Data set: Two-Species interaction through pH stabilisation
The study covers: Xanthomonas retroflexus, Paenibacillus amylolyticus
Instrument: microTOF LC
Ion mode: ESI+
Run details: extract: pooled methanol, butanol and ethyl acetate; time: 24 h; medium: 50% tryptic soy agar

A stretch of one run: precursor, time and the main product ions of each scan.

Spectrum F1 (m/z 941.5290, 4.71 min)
-----
136.078 | 29
169.136 | 13
181.100 | 27
183.152 | 10
197.132 | 15
211.145 | 21
231.174 | 20
258.108 | 12
265.118 | 7
275.105 | 19
280.169 | 7
292.131 | 100
293.132 | 12
310.212 | 9
324.230 | 13
404.145 | 7
421.172 | 73
422.169 | 18
441.309 | 34
442.314 | 9
559.330 | 10
615.871 | 12
617.296 | 10
618.292 | 7
672.910 | 7
730.377 | 11
730.958 | 8
731.437 | 6
-----

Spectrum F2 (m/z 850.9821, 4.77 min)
-----
169.136 | 80
170.139 | 6
183.152 | 28
197.131 | 19
211.148 | 37
231.174 | 56
241.086 | 6
310.213 | 8
324.230 | 17
338.137 | 72
339.140 | 10
367.235 | 7
409.210 | 65
410.218 | 16
437.204 | 100
438.207 | 23
441.307 | 27
461.271 | 9
496.810 | 6
510.805 | 8
550.286 | 24
551.290 | 8
559.330 | 6
607.308 | 9
615.872 | 6
616.374 | 7
683.398 | 7
711.394 | 8
-----

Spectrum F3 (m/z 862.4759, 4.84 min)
-----
169.136 | 62
183.152 | 33
197.130 | 22
211.148 | 31
231.174 | 54
324.231 | 18
338.139 | 71
339.141 | 14
409.211 | 57
410.217 | 18
437.204 | 100
438.206 | 26
441.308 | 29
500.291 | 21
550.288 | 23
551.292 | 12
607.307 | 12
649.820 | 21
650.318 | 12
651.868 | 13
740.890 | 13
741.393 | 10
741.938 | 16
742.447 | 13
754.890 | 23
755.390 | 14
812.448 | 12
812.947 | 11
-----

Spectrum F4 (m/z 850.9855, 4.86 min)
-----
169.136 | 41
183.153 | 17
197.131 | 9
211.148 | 25
231.174 | 44
310.213 | 7
324.230 | 20
338.137 | 55
339.140 | 8
367.236 | 6
409.209 | 60
410.215 | 14
437.204 | 100
438.206 | 23
441.307 | 27
461.270 | 9
510.804 | 7
511.306 | 6
517.809 | 8
518.314 | 6
550.287 | 25
551.293 | 8
607.309 | 10
615.872 | 9
616.849 | 8
630.843 | 8
631.345 | 6
711.398 | 7
-----

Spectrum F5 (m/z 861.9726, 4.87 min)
-----
169.136 | 51
183.151 | 30
197.130 | 17
211.150 | 35
231.172 | 69
241.084 | 15
310.203 | 11
324.230 | 26
338.137 | 66
339.140 | 14
409.213 | 57
410.220 | 13
437.204 | 100
438.211 | 26
441.309 | 38
461.270 | 12
463.290 | 10
500.285 | 11
522.292 | 10
550.291 | 27
607.310 | 10
630.834 | 10
649.814 | 16
741.400 | 10
741.937 | 15
742.448 | 13
812.454 | 10
812.948 | 15
-----

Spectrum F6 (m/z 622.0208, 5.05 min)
-----
189.090 | 1
267.943 | 1
269.942 | 1
274.932 | 1
287.950 | 2
289.944 | 2
290.933 | 1
291.940 | 1
329.961 | 1
331.956 | 2
333.950 | 1
349.965 | 1
351.961 | 2
352.951 | 1
353.955 | 1
391.971 | 1
393.972 | 4
413.975 | 3
415.977 | 2
455.989 | 4
457.987 | 1
475.995 | 5
477.988 | 6
540.009 | 17
541.006 | 2
558.013 | 5
559.007 | 1
622.030 | 100
-----

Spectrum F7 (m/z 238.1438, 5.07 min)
-----
91.055 | 6
108.083 | 5
109.072 | 9
119.087 | 5
121.092 | 4
135.108 | 9
136.114 | 23
148.077 | 41
149.083 | 5
150.131 | 8
162.097 | 8
178.126 | 100
179.129 | 10
-----

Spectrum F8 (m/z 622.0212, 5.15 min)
-----
125.993 | 1
227.931 | 1
246.921 | 1
267.944 | 2
269.943 | 2
274.937 | 1
287.948 | 2
289.946 | 3
290.936 | 1
291.943 | 1
311.953 | 2
329.961 | 1
331.954 | 4
349.968 | 1
351.961 | 2
353.955 | 1
393.972 | 4
413.978 | 3
415.976 | 2
455.989 | 3
457.981 | 1
475.993 | 4
477.987 | 7
478.991 | 1
540.006 | 15
541.007 | 2
558.016 | 4
622.030 | 100
-----

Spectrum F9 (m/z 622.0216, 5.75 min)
-----
227.926 | 1
229.925 | 1
269.942 | 1
274.935 | 1
287.952 | 2
288.941 | 1
289.950 | 2
290.930 | 2
291.951 | 1
309.955 | 1
311.951 | 2
329.958 | 2
331.957 | 3
349.962 | 2
351.961 | 2
373.965 | 1
393.972 | 4
413.972 | 3
415.972 | 3
455.988 | 3
457.991 | 1
475.993 | 4
477.987 | 8
478.980 | 1
540.006 | 19
541.006 | 3
558.017 | 5
622.029 | 100
-----

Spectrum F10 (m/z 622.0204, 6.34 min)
-----
267.945 | 2
269.940 | 2
274.937 | 2
287.949 | 2
289.946 | 3
290.932 | 2
309.959 | 2
329.964 | 1
331.956 | 3
333.955 | 1
351.963 | 2
352.953 | 1
393.972 | 5
395.975 | 2
413.980 | 2
415.974 | 3
455.987 | 3
457.983 | 1
475.994 | 5
477.987 | 6
540.007 | 21
541.011 | 2
558.016 | 5
622.030 | 100
-----

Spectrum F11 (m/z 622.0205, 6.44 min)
-----
125.995 | 1
168.006 | 1
186.967 | 1
227.934 | 1
269.941 | 1
287.956 | 1
289.948 | 2
309.952 | 1
331.958 | 4
333.948 | 2
351.962 | 3
352.949 | 1
393.973 | 5
394.982 | 1
395.969 | 1
413.976 | 3
415.975 | 3
455.987 | 4
457.985 | 1
475.995 | 4
477.989 | 6
540.006 | 18
540.999 | 2
558.015 | 5
622.030 | 100
-----

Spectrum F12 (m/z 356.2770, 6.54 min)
-----
96.082 | 11
98.063 | 3
124.078 | 3
142.089 | 35
310.277 | 100
311.278 | 21
356.281 | 5
-----

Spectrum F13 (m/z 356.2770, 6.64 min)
-----
96.082 | 6
98.062 | 3
142.089 | 30
143.093 | 3
310.277 | 100
311.280 | 17
312.286 | 3
-----

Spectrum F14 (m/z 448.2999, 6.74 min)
-----
107.050 | 6
135.070 | 7
188.111 | 4
216.104 | 9
234.115 | 43
235.117 | 8
262.115 | 11
280.123 | 4
402.301 | 100
403.304 | 25
404.304 | 4
-----

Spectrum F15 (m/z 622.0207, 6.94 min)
-----
125.994 | 1
245.941 | 2
269.940 | 2
274.933 | 2
287.952 | 1
289.948 | 2
290.929 | 2
291.946 | 1
309.951 | 1
311.953 | 1
329.965 | 2
331.960 | 4
333.954 | 2
351.961 | 2
352.947 | 1
353.958 | 2
391.975 | 2
393.968 | 4
413.981 | 3
415.977 | 2
455.990 | 4
457.977 | 2
475.994 | 5
477.986 | 7
540.006 | 18
541.009 | 3
558.016 | 6
622.030 | 100
-----

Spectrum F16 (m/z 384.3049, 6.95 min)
-----
124.115 | 13
152.107 | 17
168.104 | 15
170.119 | 66
171.122 | 8
198.118 | 9
216.123 | 5
223.083 | 5
336.292 | 30
337.295 | 9
338.307 | 100
339.314 | 19
340.315 | 4
382.294 | 15
384.310 | 7
-----

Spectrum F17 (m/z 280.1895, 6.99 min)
-----
105.035 | 7
152.065 | 41
165.073 | 28
166.077 | 14
167.088 | 100
168.090 | 20
176.064 | 15
177.074 | 50
178.080 | 88
179.084 | 21
180.090 | 10
194.077 | 38
195.083 | 66
196.087 | 11
205.076 | 22
206.082 | 10
223.077 | 26
224.130 | 42
225.133 | 8
-----

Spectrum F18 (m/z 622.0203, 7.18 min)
-----
245.939 | 2
274.938 | 2
289.947 | 3
290.933 | 1
309.946 | 2
311.953 | 1
329.957 | 3
331.957 | 4
351.970 | 3
353.960 | 2
393.973 | 5
413.975 | 3
415.974 | 3
455.984 | 5
457.980 | 2
475.993 | 6
477.990 | 7
494.000 | 1
540.006 | 19
541.009 | 2
558.016 | 6
622.029 | 100
-----

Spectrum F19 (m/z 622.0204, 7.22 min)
-----
227.926 | 1
245.938 | 1
269.941 | 2
287.951 | 2
289.954 | 1
291.941 | 1
331.956 | 3
349.966 | 1
351.964 | 3
353.960 | 1
373.970 | 2
391.975 | 1
393.971 | 5
395.969 | 2
411.980 | 1
413.972 | 3
415.975 | 3
455.990 | 3
475.994 | 5
477.988 | 7
540.005 | 20
541.005 | 3
558.015 | 6
622.029 | 100
-----

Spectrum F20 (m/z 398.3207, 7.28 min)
-----
138.130 | 10
166.126 | 7
184.135 | 34
185.138 | 4
212.132 | 6
230.140 | 4
352.323 | 100
353.326 | 23
-----

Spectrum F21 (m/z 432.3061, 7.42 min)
-----
172.115 | 14
200.110 | 27
201.112 | 5
218.121 | 62
219.124 | 9
246.115 | 6
264.124 | 4
386.306 | 100
387.308 | 28
388.311 | 3
432.311 | 9
-----

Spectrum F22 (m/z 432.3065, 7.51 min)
-----
172.115 | 14
200.109 | 13
218.121 | 50
219.124 | 6
246.114 | 9
264.126 | 3
386.307 | 100
387.309 | 23
432.311 | 11
-----

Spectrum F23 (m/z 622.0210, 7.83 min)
-----
245.934 | 1
267.948 | 1
269.940 | 3
274.934 | 2
287.948 | 1
289.942 | 2
291.937 | 1
329.964 | 2
331.954 | 3
351.960 | 2
373.966 | 1
391.974 | 1
393.971 | 6
411.979 | 1
413.978 | 2
415.971 | 3
416.978 | 1
455.991 | 3
457.983 | 1
475.995 | 3
477.987 | 6
478.983 | 2
540.005 | 14
541.007 | 1
558.015 | 6
559.018 | 1
622.029 | 100
-----

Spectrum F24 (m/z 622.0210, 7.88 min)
-----
125.991 | 1
245.941 | 1
267.945 | 2
269.942 | 2
274.934 | 1
287.950 | 3
289.949 | 3
309.954 | 1
311.952 | 1
329.964 | 1
331.954 | 3
333.955 | 2
349.967 | 2
351.961 | 2
353.963 | 2
373.966 | 1
391.971 | 1
393.971 | 5
413.980 | 3
415.973 | 3
455.987 | 5
457.983 | 2
475.994 | 3
477.986 | 7
540.008 | 19
541.012 | 1
558.019 | 4
622.030 | 100
-----

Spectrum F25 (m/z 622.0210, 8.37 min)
-----
212.918 | 2
267.940 | 1
269.940 | 2
287.945 | 1
289.948 | 3
309.957 | 2
331.956 | 3
349.964 | 2
373.970 | 2
391.975 | 1
393.976 | 3
395.966 | 1
413.978 | 3
415.976 | 3
455.990 | 4
457.982 | 2
475.993 | 5
477.992 | 6
540.004 | 16
541.005 | 3
558.017 | 7
622.029 | 100
-----

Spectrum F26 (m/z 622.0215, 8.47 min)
-----
227.930 | 1
269.940 | 1
289.945 | 2
290.931 | 2
309.951 | 1
311.951 | 2
329.957 | 2
331.954 | 4
353.955 | 1
393.969 | 6
411.970 | 1
413.976 | 3
415.970 | 2
455.985 | 4
457.977 | 1
475.992 | 5
477.989 | 6
478.991 | 1
540.007 | 16
541.000 | 3
558.013 | 7
622.027 | 100
-----

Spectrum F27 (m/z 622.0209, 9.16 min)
-----
186.964 | 8
245.938 | 9
267.944 | 7
289.945 | 11
290.933 | 12
311.957 | 8
331.958 | 18
333.947 | 7
351.964 | 13
393.971 | 30
413.977 | 10
415.974 | 14
455.989 | 18
475.991 | 24
477.990 | 20
540.007 | 100
541.006 | 9
558.014 | 22
-----

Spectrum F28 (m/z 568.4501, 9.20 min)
-----
102.093 | 8
123.120 | 3
311.296 | 34
312.302 | 7
328.326 | 4
368.352 | 100
369.357 | 32
370.358 | 5
394.372 | 5
568.456 | 8
-----

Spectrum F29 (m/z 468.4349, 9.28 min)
-----
102.092 | 4
311.297 | 66
312.302 | 15
328.324 | 14
329.327 | 4
368.354 | 100
369.358 | 28
468.440 | 23
-----

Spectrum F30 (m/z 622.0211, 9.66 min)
-----
267.946 | 2
287.951 | 2
289.948 | 2
290.931 | 3
291.936 | 2
331.958 | 3
351.962 | 3
373.963 | 2
393.972 | 5
413.973 | 2
415.979 | 3
455.987 | 4
475.989 | 5
477.994 | 6
540.005 | 15
541.012 | 2
558.013 | 6
622.030 | 100
-----
